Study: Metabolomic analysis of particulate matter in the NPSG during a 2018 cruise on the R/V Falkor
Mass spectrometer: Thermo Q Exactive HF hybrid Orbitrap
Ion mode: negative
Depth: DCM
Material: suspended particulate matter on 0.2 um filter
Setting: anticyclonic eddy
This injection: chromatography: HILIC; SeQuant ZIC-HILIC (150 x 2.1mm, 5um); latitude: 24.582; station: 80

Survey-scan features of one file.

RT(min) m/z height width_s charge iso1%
0.10 61.987 7.2e7 4 - -
0.10 116.927 3.1e7 4 - -
0.10 83.024 9.2e6 4 - -
0.10 68.013 5.4e6 7 - -
0.10 145.051 5.0e6 3 - -
0.10 122.035 4.3e6 3 - -
0.10 136.051 3.9e6 3 - -
0.10 131.035 3.5e6 3 - -
0.10 82.029 2.7e6 4 - -
0.10 157.051 2.2e6 3 - -
0.10 86.024 2.0e6 4 - -
0.10 99.925 2.0e6 4 - -
0.10 108.019 1.9e6 4 - -
0.10 72.992 1.8e6 6 - -
0.10 171.067 1.8e6 3 - -
0.10 85.998 1.7e6 5 - -
0.10 98.024 1.6e6 4 - -
0.10 159.067 1.6e6 3 - -
0.10 150.066 1.5e6 3 - -
0.10 137.035 1.4e6 5 - -
0.10 187.062 1.4e6 4 - -
0.10 75.008 1.3e6 5 - -
0.10 96.008 1.3e6 4 - -
0.10 147.067 1.2e6 4 - -
0.10 269.212 9.5e5 4 - -
0.10 297.243 9.4e5 3 - -
0.10 114.018 9.2e5 4 - -
0.10 74.023 8.1e5 5 - -
0.10 94.029 7.8e5 6 - -
0.13 283.264 3.3e7 5 1 19
0.13 255.233 2.9e7 5 1 18
0.13 96.959 9.0e6 5 - -
0.13 213.055 1.3e6 4 - -
0.13 121.028 1.3e6 6 - -
0.13 311.169 1.1e6 4 - -
0.13 117.018 1.1e6 9 - -
0.13 118.941 9.7e5 4 - -
0.13 165.019 7.4e5 6 - -
0.15 112.984 1.9e6 19 - -
0.15 93.033 1.3e6 11 1 7
0.15 87.008 8.6e5 18 - -
0.15 73.028 7.9e5 34 - -
0.22 60.008 2.4e6 54 - -
0.24 106.040 6.2e6 4 1 4
0.24 83.024 2.6e6 4 - -
0.24 107.035 1.7e6 4 - -
0.24 109.040 1.6e6 4 - -
0.24 132.056 1.1e6 4 - -
0.24 91.029 1.1e6 4 - -
0.24 82.029 7.9e5 5 - -
0.24 68.013 7.4e5 4 - -
0.26 80.964 9.4e5 56 - -
0.26 61.115 7.2e5 16 - -
0.27 248.973 3.8e7 492 - -
0.29 60.983 1.2e6 15 - -
0.35 194.905 2.1e6 55 - -
0.40 83.024 1.5e6 9 - -
0.46 61.001 1.0e6 5 - -
0.69 83.024 1.9e6 4 - -
0.69 60.983 1.1e6 10 - -
0.71 106.040 5.2e6 3 - -
0.71 107.035 1.7e6 4 - -
0.71 109.040 1.3e6 4 - -
0.71 132.056 7.7e5 5 - -
0.83 106.040 8.5e6 4 1 4
0.83 83.024 2.8e6 4 - -
0.83 107.035 2.2e6 5 - -
0.83 109.040 1.8e6 4 - -
0.83 132.056 1.3e6 5 - -
0.83 91.029 1.2e6 4 - -
0.83 145.051 1.1e6 4 - -
0.83 82.040 7.6e5 5 - -
0.83 68.013 7.5e5 4 - -
0.92 60.983 1.2e6 12 - -
1.04 107.035 8.1e5 9 - -
1.12 62.996 6.9e6 481 - -
1.18 76.969 9.5e5 470 - -
1.26 61.995 9.3e6 479 - -
1.41 114.935 7.3e5 115 - -
1.50 61.987 2.5e6 15 - -
1.52 60.983 1.2e6 14 - -
1.53 61.001 8.6e5 12 - -
1.56 106.040 5.3e6 4 1 4
1.56 107.035 1.8e6 4 - -
1.56 144.964 1.3e6 6 - -
1.67 61.987 2.3e6 18 - -
1.67 157.123 1.6e6 8 1 7
1.73 143.107 9.9e5 11 - -
1.76 61.000 1.3e6 21 - -
1.82 106.040 5.4e6 6 - -
1.82 83.024 1.5e6 14 - -
1.82 60.983 1.3e6 9 - -
1.82 109.040 1.2e6 6 - -
1.82 132.056 9.1e5 5 - -
1.82 242.176 7.2e5 6 1 16
1.85 61.996 9.0e5 477 - -
1.91 60.983 1.2e6 5 - -
1.94 212.075 1.3e7 195 1 10
1.94 106.040 4.4e6 6 - -
1.94 107.035 1.3e6 6 - -
